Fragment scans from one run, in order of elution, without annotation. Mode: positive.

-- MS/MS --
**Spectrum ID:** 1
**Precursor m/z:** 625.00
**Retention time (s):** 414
1. 453.116 <100.0>
2. 149.023 <52.9>
3. 207.065 <35.9>
4. 297.040 <25.5>
5. 355.081 <24.0>
6. 454.119 <22.3>
7. 413.124 <18.5>
8. 189.055 <14.2>
9. 475.098 <14.0>
10. 265.107 <11.8>
11. 121.028 <7.7>
12. 274.274 <7.0>
13. 230.248 <6.5>
14. 469.081 <5.1>

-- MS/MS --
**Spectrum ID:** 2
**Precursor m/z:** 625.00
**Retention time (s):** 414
1. 453.115 <100.0>
2. 149.023 <54.0>
3. 207.065 <35.9>
4. 297.039 <26.2>
5. 355.081 <24.1>
6. 454.118 <22.9>
7. 475.097 <18.1>
8. 413.123 <16.2>
9. 189.055 <14.0>
10. 265.107 <12.3>
11. 511.157 <8.7>
12. 121.028 <7.5>
13. 230.248 <7.4>
14. 469.081 <6.9>

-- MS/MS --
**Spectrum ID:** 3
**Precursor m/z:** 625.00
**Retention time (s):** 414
1. 453.114 <100.0>
2. 149.023 <56.6>
3. 207.065 <39.2>
4. 297.039 <26.3>
5. 355.081 <23.0>
6. 454.118 <21.3>
7. 475.096 <19.8>
8. 511.156 <17.7>
9. 413.122 <15.5>
10. 265.107 <14.9>
11. 189.054 <13.6>
12. 327.141 <9.8>
13. 535.344 <8.6>
14. 230.248 <8.5>

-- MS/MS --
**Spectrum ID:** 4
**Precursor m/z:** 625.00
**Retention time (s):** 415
1. 453.114 <100.0>
2. 149.023 <62.1>
3. 207.065 <45.1>
4. 511.156 <32.1>
5. 297.039 <26.8>
6. 327.141 <24.5>
7. 355.080 <23.2>
8. 454.118 <22.4>
9. 475.096 <20.7>
10. 265.107 <18.0>
11. 413.122 <15.9>
12. 189.054 <13.8>
13. 535.344 <13.3>
14. 121.029 <8.9>

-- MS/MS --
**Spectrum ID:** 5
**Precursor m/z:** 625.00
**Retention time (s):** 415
1. 453.115 <100.0>
2. 149.023 <65.3>
3. 207.065 <45.3>
4. 327.141 <40.6>
5. 511.157 <33.7>
6. 297.040 <26.0>
7. 454.118 <22.6>
8. 355.081 <22.5>
9. 475.097 <22.1>
10. 265.107 <18.5>
11. 535.344 <15.7>
12. 189.054 <14.8>
13. 413.123 <14.4>
14. 121.029 <8.8>

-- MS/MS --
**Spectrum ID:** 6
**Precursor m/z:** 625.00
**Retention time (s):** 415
1. 453.115 <100.0>
2. 149.023 <60.4>
3. 327.141 <46.6>
4. 207.065 <41.2>
5. 297.039 <23.4>
6. 511.157 <23.0>
7. 454.118 <22.4>
8. 355.081 <21.3>
9. 475.097 <20.7>
10. 265.107 <15.8>
11. 189.055 <13.5>
12. 413.123 <13.3>
13. 535.344 <13.1>
14. 349.123 <10.8>

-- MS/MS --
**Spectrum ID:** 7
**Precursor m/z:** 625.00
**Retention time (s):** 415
1. 453.115 <100.0>
2. 149.023 <55.4>
3. 327.141 <43.0>
4. 207.065 <34.1>
5. 297.039 <23.2>
6. 454.118 <21.5>
7. 355.080 <20.0>
8. 475.096 <20.0>
9. 189.054 <13.3>
10. 413.123 <12.7>
11. 265.107 <12.6>
12. 511.156 <11.3>
13. 349.122 <10.5>
14. 535.344 <9.8>

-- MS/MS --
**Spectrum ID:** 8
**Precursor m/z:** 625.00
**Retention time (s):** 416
1. 453.115 <100.0>
2. 149.023 <52.4>
3. 327.141 <38.6>
4. 207.065 <31.2>
5. 454.118 <22.4>
6. 297.039 <21.9>
7. 475.096 <19.1>
8. 355.081 <19.0>
9. 413.122 <11.9>
10. 189.054 <11.6>
11. 349.123 <11.0>
12. 265.107 <10.9>
13. 121.028 <8.8>
14. 535.344 <8.3>

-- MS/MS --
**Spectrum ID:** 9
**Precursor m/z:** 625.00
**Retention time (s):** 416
1. 453.115 <100.0>
2. 149.023 <52.1>
3. 327.141 <34.3>
4. 207.065 <31.3>
5. 454.118 <22.5>
6. 297.039 <22.1>
7. 475.097 <19.2>
8. 355.081 <19.2>
9. 413.123 <12.5>
10. 189.054 <11.8>
11. 265.107 <11.0>
12. 349.123 <10.6>
13. 121.028 <8.9>
14. 535.344 <8.6>

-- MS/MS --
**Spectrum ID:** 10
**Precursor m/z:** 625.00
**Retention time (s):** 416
1. 453.114 <100.0>
2. 149.023 <51.3>
3. 207.065 <30.6>
4. 327.141 <27.5>
5. 297.039 <22.0>
6. 454.118 <21.6>
7. 355.080 <19.0>
8. 475.096 <18.4>
9. 413.122 <12.3>
10. 189.054 <12.0>
11. 265.107 <10.8>
12. 535.344 <9.9>
13. 121.028 <8.9>
14. 349.123 <8.5>

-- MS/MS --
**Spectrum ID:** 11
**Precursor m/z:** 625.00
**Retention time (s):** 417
1. 453.115 <100.0>
2. 149.023 <52.9>
3. 207.065 <31.6>
4. 327.141 <22.9>
5. 297.039 <22.5>
6. 454.118 <21.8>
7. 355.081 <20.3>
8. 475.097 <19.5>
9. 413.122 <12.0>
10. 535.344 <11.3>
11. 189.054 <11.2>
12. 265.107 <11.0>
13. 121.029 <9.0>
14. 284.237 <6.8>

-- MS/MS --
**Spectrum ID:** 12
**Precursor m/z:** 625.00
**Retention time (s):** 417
1. 453.115 <100.0>
2. 149.023 <58.8>
3. 207.065 <32.7>
4. 297.039 <23.9>
5. 454.118 <21.1>
6. 355.081 <20.8>
7. 475.096 <19.9>
8. 327.141 <14.9>
9. 535.344 <13.8>
10. 413.123 <13.5>
11. 265.107 <11.5>
12. 189.054 <11.4>
13. 284.237 <9.6>
14. 359.240 <9.5>

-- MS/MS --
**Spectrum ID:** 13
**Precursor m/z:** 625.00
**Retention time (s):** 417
1. 453.114 <100.0>
2. 149.023 <59.2>
3. 207.065 <33.3>
4. 297.039 <24.1>
5. 355.081 <22.1>
6. 475.097 <20.6>
7. 454.118 <20.5>
8. 535.343 <13.2>
9. 413.123 <13.2>
10. 189.054 <11.4>
11. 265.107 <11.3>
12. 359.240 <10.8>
13. 121.029 <10.1>
14. 284.236 <8.8>

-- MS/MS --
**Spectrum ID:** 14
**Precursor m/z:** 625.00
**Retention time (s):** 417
1. 453.114 <100.0>
2. 149.023 <67.3>
3. 207.065 <37.8>
4. 297.038 <25.4>
5. 355.081 <22.9>
6. 454.118 <21.7>
7. 475.096 <20.0>
8. 413.123 <13.8>
9. 189.055 <13.0>
10. 359.240 <12.9>
11. 535.343 <12.1>
12. 284.237 <10.8>
13. 265.106 <10.7>
14. 121.028 <9.9>

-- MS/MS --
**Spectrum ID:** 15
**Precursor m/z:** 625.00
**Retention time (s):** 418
1. 453.114 <100.0>
2. 149.023 <63.2>
3. 207.065 <37.3>
4. 297.039 <23.8>
5. 355.080 <23.0>
6. 454.118 <22.4>
7. 475.097 <20.6>
8. 359.240 <14.2>
9. 413.122 <14.2>
10. 189.055 <12.3>
11. 284.236 <11.9>
12. 265.107 <11.7>
13. 535.344 <11.7>
14. 121.028 <9.7>

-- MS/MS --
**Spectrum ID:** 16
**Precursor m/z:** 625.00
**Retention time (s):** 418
1. 453.114 <100.0>
2. 149.023 <67.3>
3. 207.065 <39.9>
4. 225.196 <27.7>
5. 297.039 <25.2>
6. 355.080 <21.9>
7. 475.096 <20.7>
8. 454.118 <20.4>
9. 359.239 <18.0>
10. 284.237 <16.8>
11. 413.123 <14.5>
12. 100.112 <13.1>
13. 84.960 <12.6>
14. 189.054 <12.0>

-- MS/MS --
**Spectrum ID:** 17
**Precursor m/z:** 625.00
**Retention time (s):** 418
1. 453.114 <100.0>
2. 225.196 <82.5>
3. 149.023 <76.2>
4. 207.065 <40.5>
5. 100.112 <39.3>
6. 297.039 <27.5>
7. 355.081 <26.5>
8. 143.118 <26.3>
9. 284.237 <25.8>
10. 454.118 <22.5>
11. 359.239 <22.1>
12. 475.096 <20.4>
13. 84.959 <19.7>
14. 272.237 <19.5>

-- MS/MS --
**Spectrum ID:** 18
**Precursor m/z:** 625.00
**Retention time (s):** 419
1. 225.196 <100.0>
2. 100.112 <44.7>
3. 143.118 <29.9>
4. 453.115 <15.9>
5. 149.024 <14.6>
6. 226.199 <14.4>
7. 284.237 <14.4>
8. 83.085 <13.0>
9. 84.082 <12.4>
10. 247.177 <11.9>
11. 84.959 <11.2>
12. 272.237 <10.9>
13. 268.206 <10.9>
14. 469.147 <9.9>

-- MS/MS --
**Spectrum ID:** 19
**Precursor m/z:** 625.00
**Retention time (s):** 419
1. 225.196 <100.0>
2. 100.112 <44.7>
3. 143.118 <29.3>
4. 226.199 <15.7>
5. 284.237 <14.0>
6. 83.086 <13.0>
7. 469.148 <12.5>
8. 84.960 <11.9>
9. 247.178 <11.6>
10. 84.082 <10.7>
11. 272.238 <10.4>
12. 279.094 <9.6>
13. 268.206 <9.4>
14. 579.370 <8.7>

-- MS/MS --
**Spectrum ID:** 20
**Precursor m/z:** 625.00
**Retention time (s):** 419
1. 225.196 <100.0>
2. 100.112 <41.9>
3. 143.118 <30.5>
4. 497.141 <17.0>
5. 284.238 <15.1>
6. 226.199 <14.4>
7. 469.146 <14.4>
8. 579.371 <12.4>
9. 83.086 <12.4>
10. 84.960 <12.2>
11. 272.237 <11.2>
12. 247.178 <10.6>
13. 279.094 <10.1>
14. 268.206 <9.5>

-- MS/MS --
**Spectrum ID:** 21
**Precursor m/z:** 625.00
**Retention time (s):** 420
1. 225.196 <100.0>
2. 100.112 <44.2>
3. 143.118 <31.9>
4. 497.141 <30.0>
5. 284.238 <18.1>
6. 579.370 <18.1>
7. 469.147 <17.7>
8. 84.960 <14.9>
9. 272.238 <14.2>
10. 226.199 <13.5>
11. 83.086 <12.8>
12. 201.047 <11.8>
13. 279.093 <11.7>
14. 268.206 <10.7>

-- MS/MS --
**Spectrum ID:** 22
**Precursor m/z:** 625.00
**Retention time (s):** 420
1. 225.196 <100.0>
2. 497.141 <55.3>
3. 100.112 <48.5>
4. 143.118 <29.5>
5. 579.371 <28.9>
6. 284.237 <25.5>
7. 84.960 <24.0>
8. 469.146 <18.6>
9. 272.238 <18.4>
10. 279.092 <17.7>
11. 201.046 <17.2>
12. 280.206 <14.5>
13. 268.205 <13.4>
14. 83.085 <13.0>

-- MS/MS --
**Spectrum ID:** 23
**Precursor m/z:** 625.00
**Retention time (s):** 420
1. 497.141 <100.0>
2. 225.196 <92.6>
3. 579.370 <52.8>
4. 100.112 <44.8>
5. 284.237 <39.1>
6. 84.960 <35.9>
7. 143.117 <30.3>
8. 272.238 <29.6>
9. 279.093 <27.7>
10. 201.046 <25.6>
11. 149.024 <20.7>
12. 207.066 <20.0>
13. 417.245 <20.0>
14. 286.253 <19.7>

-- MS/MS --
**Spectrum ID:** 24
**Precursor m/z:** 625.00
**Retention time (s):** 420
1. 497.142 <100.0>
2. 579.370 <66.7>
3. 225.196 <59.0>
4. 284.238 <43.4>
5. 84.960 <39.6>
6. 279.094 <32.8>
7. 272.239 <31.6>
8. 100.112 <28.4>
9. 201.047 <27.9>
10. 286.253 <26.6>
11. 417.245 <23.2>
12. 498.146 <20.9>
13. 280.206 <20.6>
14. 207.065 <18.3>

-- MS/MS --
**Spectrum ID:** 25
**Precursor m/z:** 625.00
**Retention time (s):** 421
1. 497.140 <100.0>
2. 579.370 <91.5>
3. 84.960 <56.0>
4. 284.237 <54.9>
5. 272.239 <38.4>
6. 225.196 <36.7>
7. 201.046 <35.0>
8. 279.093 <34.1>
9. 286.252 <31.8>
10. 280.206 <28.7>
11. 417.245 <28.4>
12. 207.065 <27.4>
13. 149.023 <23.9>
14. 268.206 <23.0>

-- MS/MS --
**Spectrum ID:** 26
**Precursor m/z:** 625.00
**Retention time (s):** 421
1. 579.371 <100.0>
2. 497.141 <77.2>
3. 284.237 <54.6>
4. 84.960 <49.4>
5. 272.238 <45.7>
6. 279.093 <37.1>
7. 201.047 <37.1>
8. 286.253 <33.4>
9. 417.246 <30.5>
10. 280.207 <28.3>
11. 282.222 <24.5>
12. 207.065 <24.4>
13. 254.247 <24.0>
14. 268.206 <23.6>

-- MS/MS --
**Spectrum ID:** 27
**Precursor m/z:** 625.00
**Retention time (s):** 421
1. 579.370 <100.0>
2. 84.960 <49.1>
3. 284.236 <42.4>
4. 497.141 <36.7>
5. 272.238 <36.5>
6. 286.253 <32.9>
7. 279.093 <32.9>
8. 201.046 <30.6>
9. 417.247 <28.5>
10. 280.206 <25.1>
11. 282.221 <22.1>
12. 580.373 <20.6>
13. 485.234 <19.9>
14. 254.248 <19.5>

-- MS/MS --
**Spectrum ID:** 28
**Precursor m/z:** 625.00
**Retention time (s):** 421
1. 579.369 <100.0>
2. 284.237 <46.8>
3. 84.960 <41.9>
4. 279.094 <34.3>
5. 286.253 <33.8>
6. 201.045 <31.8>
7. 272.237 <30.0>
8. 417.245 <27.1>
9. 280.206 <25.8>
10. 497.140 <25.4>
11. 580.374 <24.1>
12. 485.235 <22.7>
13. 268.205 <21.5>
14. 282.221 <20.9>

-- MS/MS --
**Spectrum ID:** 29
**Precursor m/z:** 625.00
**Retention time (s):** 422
1. 579.371 <100.0>
2. 84.960 <43.7>
3. 284.237 <43.0>
4. 279.094 <34.3>
5. 272.238 <32.7>
6. 201.046 <29.2>
7. 286.254 <28.8>
8. 417.246 <27.4>
9. 429.188 <21.9>
10. 485.236 <21.7>
11. 280.207 <21.7>
12. 580.375 <21.1>
13. 270.242 <20.6>
14. 268.206 <18.7>

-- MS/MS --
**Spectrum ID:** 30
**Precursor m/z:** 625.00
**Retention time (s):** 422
1. 579.370 <100.0>
2. 270.242 <57.0>
3. 284.237 <45.0>
4. 84.959 <42.2>
5. 279.093 <37.4>
6. 116.070 <36.1>
7. 429.188 <34.3>
8. 201.046 <34.3>
9. 272.238 <32.3>
10. 286.252 <31.5>
11. 330.265 <25.1>
12. 280.206 <24.8>
13. 580.372 <23.4>
14. 417.245 <22.5>

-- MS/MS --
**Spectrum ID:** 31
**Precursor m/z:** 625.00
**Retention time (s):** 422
1. 579.370 <100.0>
2. 270.241 <92.1>
3. 116.070 <65.9>
4. 429.188 <51.5>
5. 84.959 <47.6>
6. 284.237 <46.1>
7. 330.264 <44.6>
8. 279.093 <37.6>
9. 201.047 <35.1>
10. 272.237 <31.0>
11. 286.253 <30.3>
12. 280.205 <25.9>
13. 497.141 <23.8>
14. 580.375 <23.1>

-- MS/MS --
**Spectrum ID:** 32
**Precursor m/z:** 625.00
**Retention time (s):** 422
1. 270.241 <100.0>
2. 579.369 <80.1>
3. 116.070 <67.6>
4. 429.187 <56.6>
5. 330.264 <49.3>
6. 84.960 <42.3>
7. 284.237 <34.8>
8. 279.093 <28.7>
9. 497.141 <28.4>
10. 201.047 <27.3>
11. 272.238 <26.6>
12. 286.251 <26.3>
13. 471.235 <21.5>
14. 280.205 <21.5>

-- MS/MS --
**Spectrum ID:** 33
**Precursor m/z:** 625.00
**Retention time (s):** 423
1. 270.242 <100.0>
2. 579.370 <69.9>
3. 429.188 <65.0>
4. 116.071 <63.9>
5. 330.264 <49.1>
6. 84.960 <39.7>
7. 497.142 <39.2>
8. 284.237 <35.4>
9. 279.093 <31.0>
10. 272.238 <28.6>
11. 201.046 <28.3>
12. 471.234 <21.8>
13. 286.253 <21.4>
14. 280.206 <20.6>

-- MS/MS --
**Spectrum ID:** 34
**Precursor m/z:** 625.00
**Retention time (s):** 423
1. 429.187 <100.0>
2. 270.241 <92.7>
3. 579.369 <75.4>
4. 116.070 <62.3>
5. 497.141 <50.7>
6. 284.237 <47.3>
7. 330.265 <45.9>
8. 84.959 <45.3>
9. 201.046 <41.7>
10. 279.093 <39.8>
11. 471.236 <33.1>
12. 272.237 <29.4>
13. 286.252 <28.1>
14. 359.147 <27.9>

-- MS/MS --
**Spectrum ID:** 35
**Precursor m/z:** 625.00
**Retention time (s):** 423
1. 429.188 <100.0>
2. 579.370 <50.9>
3. 270.241 <49.5>
4. 497.141 <36.0>
5. 84.960 <35.4>
6. 284.237 <35.1>
7. 116.070 <32.6>
8. 201.047 <26.6>
9. 279.093 <26.1>
10. 330.264 <25.9>
11. 359.147 <25.3>
12. 471.236 <25.2>
13. 272.238 <25.1>
14. 286.253 <24.1>

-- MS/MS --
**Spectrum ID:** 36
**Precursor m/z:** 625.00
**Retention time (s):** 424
1. 429.189 <100.0>
2. 240.232 <39.6>
3. 579.370 <39.6>
4. 84.960 <34.8>
5. 497.142 <33.7>
6. 284.237 <32.2>
7. 270.241 <31.6>
8. 201.047 <27.5>
9. 471.235 <26.9>
10. 279.094 <24.9>
11. 272.238 <23.7>
12. 286.252 <22.6>
13. 430.192 <22.4>
14. 359.146 <21.8>

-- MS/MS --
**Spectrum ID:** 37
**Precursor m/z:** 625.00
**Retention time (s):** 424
1. 240.232 <100.0>
2. 429.188 <89.0>
3. 84.960 <32.2>
4. 471.234 <30.9>
5. 201.047 <27.9>
6. 284.237 <27.3>
7. 279.093 <25.0>
8. 579.370 <23.9>
9. 272.238 <20.6>
10. 497.141 <19.7>
11. 389.250 <18.8>
12. 286.252 <18.4>
13. 248.143 <18.3>
14. 430.191 <17.2>

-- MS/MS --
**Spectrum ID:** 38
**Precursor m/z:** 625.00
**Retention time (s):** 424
1. 240.232 <100.0>
2. 429.188 <35.2>
3. 241.236 <16.3>
4. 471.235 <15.8>
5. 84.960 <14.2>
6. 284.237 <13.1>
7. 201.047 <11.6>
8. 279.094 <10.3>
9. 389.250 <10.1>
10. 286.253 <9.9>
11. 445.270 <8.7>
12. 579.371 <8.7>
13. 272.238 <8.6>
14. 248.143 <7.7>

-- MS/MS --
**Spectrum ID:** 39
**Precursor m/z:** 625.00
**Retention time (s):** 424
1. 240.232 <100.0>
2. 241.236 <17.4>
3. 429.189 <13.9>
4. 365.277 <12.5>
5. 471.235 <8.9>
6. 84.960 <7.3>
7. 284.237 <6.2>
8. 279.093 <6.0>
9. 445.269 <5.8>
10. 201.047 <5.5>
11. 389.249 <4.9>
12. 286.253 <4.9>
13. 395.168 <4.4>
14. 265.107 <4.1>

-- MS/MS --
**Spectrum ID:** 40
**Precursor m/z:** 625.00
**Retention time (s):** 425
1. 240.232 <100.0>
2. 241.235 <17.0>
3. 365.277 <14.9>
4. 429.188 <5.5>
5. 84.960 <5.2>
6. 471.234 <4.9>
7. 284.237 <4.4>
8. 511.157 <4.0>
9. 265.107 <3.9>
10. 201.046 <3.4>
11. 279.094 <3.2>
12. 307.273 <3.0>
13. 445.270 <3.0>
14. 286.253 <3.0>

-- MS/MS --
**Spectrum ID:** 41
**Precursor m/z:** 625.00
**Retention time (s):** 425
1. 240.232 <100.0>
2. 241.235 <17.2>
3. 365.277 <15.5>
4. 511.157 <4.7>
5. 265.107 <3.8>
6. 84.960 <3.6>
7. 183.174 <3.3>
8. 284.237 <3.2>
9. 279.094 <3.1>
10. 201.046 <3.0>
11. 307.271 <2.9>
12. 429.188 <2.9>
13. 471.236 <2.8>
14. 366.281 <2.8>

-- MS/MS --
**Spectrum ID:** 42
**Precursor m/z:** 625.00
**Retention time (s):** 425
1. 240.232 <100.0>
2. 241.235 <16.1>
3. 365.276 <15.8>
4. 511.156 <4.9>
5. 265.106 <3.9>
6. 84.960 <3.7>
7. 183.174 <3.3>
8. 307.272 <3.0>
9. 366.280 <2.8>
10. 279.093 <2.8>
11. 284.236 <2.6>
12. 201.047 <2.5>
13. 286.253 <2.4>
14. 95.086 <2.3>

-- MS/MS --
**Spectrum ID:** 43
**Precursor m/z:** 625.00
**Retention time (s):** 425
1. 240.232 <100.0>
2. 241.235 <16.8>
3. 365.277 <16.1>
4. 511.157 <5.7>
5. 265.107 <4.4>
6. 84.960 <3.9>
7. 183.174 <3.3>
8. 284.237 <3.3>
9. 623.395 <3.2>
10. 286.253 <3.2>
11. 307.272 <2.9>
12. 366.279 <2.9>
13. 279.093 <2.8>
14. 201.046 <2.7>

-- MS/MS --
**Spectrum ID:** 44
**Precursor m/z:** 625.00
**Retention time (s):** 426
1. 240.232 <100.0>
2. 365.277 <16.6>
3. 241.235 <16.1>
4. 511.157 <6.1>
5. 623.397 <5.3>
6. 84.960 <5.0>
7. 265.108 <4.9>
8. 279.094 <4.8>
9. 201.046 <4.5>
10. 284.237 <4.5>
11. 286.253 <3.8>
12. 529.260 <3.7>
13. 307.272 <3.3>
14. 91.055 <2.9>

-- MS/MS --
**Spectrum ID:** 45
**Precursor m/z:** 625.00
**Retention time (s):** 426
1. 240.232 <100.0>
2. 365.276 <17.3>
3. 241.235 <15.0>
4. 623.395 <10.5>
5. 84.960 <8.9>
6. 286.252 <7.5>
7. 284.237 <7.2>
8. 279.093 <6.2>
9. 201.046 <6.0>
10. 511.157 <5.9>
11. 265.108 <5.8>
12. 425.159 <5.4>
13. 91.054 <5.4>
14. 529.261 <5.1>

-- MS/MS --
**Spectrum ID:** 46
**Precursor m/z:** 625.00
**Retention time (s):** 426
1. 240.232 <100.0>
2. 623.396 <19.9>
3. 365.277 <16.7>
4. 84.960 <16.0>
5. 286.253 <14.2>
6. 241.235 <14.0>
7. 425.159 <12.2>
8. 91.054 <11.9>
9. 279.094 <11.0>
10. 201.046 <10.5>
11. 284.237 <10.3>
12. 265.107 <8.8>
13. 298.254 <8.6>
14. 280.206 <8.2>

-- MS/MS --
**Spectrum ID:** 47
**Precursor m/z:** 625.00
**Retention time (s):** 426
1. 240.232 <100.0>
2. 623.395 <47.1>
3. 84.960 <33.5>
4. 425.159 <29.9>
5. 286.252 <29.7>
6. 91.054 <28.8>
7. 284.237 <24.4>
8. 279.094 <23.4>
9. 429.187 <21.1>
10. 201.046 <19.3>
11. 365.277 <17.7>
12. 298.252 <14.5>
13. 282.222 <14.2>
14. 265.106 <13.5>

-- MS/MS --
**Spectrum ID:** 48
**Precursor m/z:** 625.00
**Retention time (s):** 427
1. 623.397 <100.0>
2. 240.232 <88.7>
3. 429.187 <67.6>
4. 84.960 <62.5>
5. 286.252 <61.0>
6. 425.158 <57.5>
7. 91.054 <55.8>
8. 284.237 <48.1>
9. 279.094 <44.2>
10. 201.046 <40.5>
11. 373.198 <38.1>
12. 298.253 <36.2>
13. 280.205 <31.4>
14. 268.206 <29.2>

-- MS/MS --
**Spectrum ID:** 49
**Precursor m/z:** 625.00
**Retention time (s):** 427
1. 623.396 <100.0>
2. 429.189 <81.8>
3. 373.199 <63.7>
4. 84.960 <58.4>
5. 286.252 <58.0>
6. 91.054 <50.2>
7. 425.161 <49.6>
8. 240.232 <44.0>
9. 201.046 <42.5>
10. 279.094 <40.7>
11. 284.236 <39.0>
12. 265.107 <30.1>
13. 298.252 <29.7>
14. 280.206 <28.1>

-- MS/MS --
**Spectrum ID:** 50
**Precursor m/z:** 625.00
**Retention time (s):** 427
1. 623.396 <100.0>
2. 429.188 <95.4>
3. 373.197 <90.7>
4. 286.253 <66.0>
5. 84.960 <58.4>
6. 91.054 <54.2>
7. 201.046 <47.2>
8. 284.237 <45.9>
9. 279.093 <41.9>
10. 511.157 <41.0>
11. 298.253 <37.2>
12. 265.107 <36.5>
13. 425.160 <32.4>
14. 339.156 <30.8>

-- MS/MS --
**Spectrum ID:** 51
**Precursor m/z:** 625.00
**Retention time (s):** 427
1. 623.397 <100.0>
2. 373.198 <94.1>
3. 429.188 <75.2>
4. 286.253 <58.3>
5. 84.960 <56.0>
6. 511.157 <49.7>
7. 201.046 <44.4>
8. 265.107 <43.9>
9. 91.054 <40.5>
10. 279.094 <39.5>
11. 298.253 <33.6>
12. 284.237 <33.0>
13. 339.156 <32.2>
14. 280.206 <30.5>

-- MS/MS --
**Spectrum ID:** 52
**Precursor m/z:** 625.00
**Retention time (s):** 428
1. 623.397 <100.0>
2. 373.198 <90.3>
3. 429.188 <70.4>
4. 511.157 <60.8>
5. 286.252 <58.4>
6. 84.960 <58.1>
7. 265.107 <53.1>
8. 201.046 <45.1>
9. 284.237 <40.5>
10. 279.092 <39.9>
11. 91.054 <37.0>
12. 298.253 <33.8>
13. 339.158 <31.8>
14. 268.207 <29.2>

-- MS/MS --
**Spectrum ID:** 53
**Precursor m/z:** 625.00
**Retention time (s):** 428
1. 623.396 <100.0>
2. 373.199 <71.3>
3. 84.960 <70.2>
4. 511.156 <65.0>
5. 286.252 <64.7>
6. 265.107 <53.0>
7. 429.189 <46.8>
8. 279.094 <45.9>
9. 201.046 <43.6>
10. 284.236 <43.5>
11. 298.252 <38.9>
12. 529.262 <34.4>
13. 425.163 <32.1>
14. 280.206 <30.2>

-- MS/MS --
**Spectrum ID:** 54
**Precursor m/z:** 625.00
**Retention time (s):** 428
1. 623.396 <100.0>
2. 84.960 <77.8>
3. 286.253 <68.6>
4. 511.157 <59.1>
5. 265.107 <56.2>
6. 298.254 <50.3>
7. 279.094 <50.0>
8. 201.046 <49.4>
9. 373.198 <46.2>
10. 425.160 <45.7>
11. 529.259 <42.7>
12. 284.237 <38.2>
13. 280.206 <35.7>
14. 250.159 <32.6>

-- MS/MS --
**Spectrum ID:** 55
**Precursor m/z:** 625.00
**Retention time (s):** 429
1. 623.397 <100.0>
2. 286.254 <73.0>
3. 84.960 <72.9>
4. 425.162 <71.1>
5. 511.157 <54.0>
6. 265.107 <53.5>
7. 279.094 <53.0>
8. 201.047 <49.5>
9. 298.253 <48.1>
10. 284.238 <47.7>
11. 529.260 <44.2>
12. 282.223 <31.6>
13. 280.205 <31.6>
14. 207.067 <31.2>

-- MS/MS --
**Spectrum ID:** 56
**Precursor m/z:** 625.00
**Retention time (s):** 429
1. 623.397 <100.0>
2. 425.161 <94.6>
3. 84.960 <94.3>
4. 286.253 <86.3>
5. 279.093 <59.5>
6. 201.047 <56.9>
7. 265.108 <55.4>
8. 284.237 <51.7>
9. 298.254 <50.8>
10. 282.223 <47.1>
11. 280.206 <46.7>
12. 395.168 <46.6>
13. 511.159 <46.5>
14. 529.263 <42.3>

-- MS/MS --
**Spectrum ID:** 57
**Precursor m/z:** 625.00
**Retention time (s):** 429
1. 425.161 <100.0>
2. 286.253 <87.5>
3. 84.960 <87.2>
4. 623.397 <71.1>
5. 201.047 <56.8>
6. 395.168 <54.3>
7. 298.253 <53.3>
8. 279.093 <49.9>
9. 284.238 <47.6>
10. 282.222 <47.1>
11. 280.206 <44.4>
12. 265.108 <37.3>
13. 268.205 <35.9>
14. 573.290 <34.9>

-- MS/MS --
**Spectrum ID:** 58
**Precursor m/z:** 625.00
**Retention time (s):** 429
1. 425.163 <100.0>
2. 84.960 <91.0>
3. 286.253 <84.2>
4. 279.094 <72.1>
5. 395.168 <66.6>
6. 201.046 <60.7>
7. 623.397 <60.4>
8. 284.238 <52.1>
9. 298.253 <51.3>
10. 573.288 <51.1>
11. 265.107 <42.9>
12. 280.207 <42.8>
13. 282.221 <39.1>
14. 335.219 <38.9>

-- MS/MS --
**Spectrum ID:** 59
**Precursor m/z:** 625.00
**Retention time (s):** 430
1. 84.960 <100.0>
2. 286.253 <97.6>
3. 425.164 <88.3>
4. 201.047 <68.0>
5. 279.093 <66.6>
6. 298.253 <61.3>
7. 395.167 <60.9>
8. 284.238 <58.0>
9. 573.286 <56.0>
10. 623.396 <53.9>
11. 280.206 <49.7>
12. 282.222 <45.9>
13. 265.107 <43.2>
14. 333.204 <42.9>

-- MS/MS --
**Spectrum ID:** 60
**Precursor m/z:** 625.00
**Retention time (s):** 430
1. 286.253 <100.0>
2. 84.960 <94.9>
3. 425.165 <80.9>
4. 279.094 <73.8>
5. 298.253 <70.1>
6. 201.047 <60.4>
7. 284.239 <59.3>
8. 395.167 <57.9>
9. 288.290 <56.6>
10. 280.206 <55.9>
11. 573.288 <52.6>
12. 282.223 <48.5>
13. 333.202 <44.3>
14. 296.238 <43.7>

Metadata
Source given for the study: cover crops
Study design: Root exudates of 19 cover crop species grown hydroponically were profiled by LC-MS/MS in DIA mode. The design compares exudate chemistry across crop species, with three replicates per species plus QC, prep and water blanks.
Preparation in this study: Root exudates from hydroponic cultures; Acquity UPLC (T3 column) with Xevo G2-XS Q-TOF, positive mode, DIA acquisition.
Run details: material: root exudate; setting: hydroponic; method: UPLC T3 column, positive mode, Q-TOF DIA
Project: CoverCrop RootExudates LCMS/MS DIA
MassIVE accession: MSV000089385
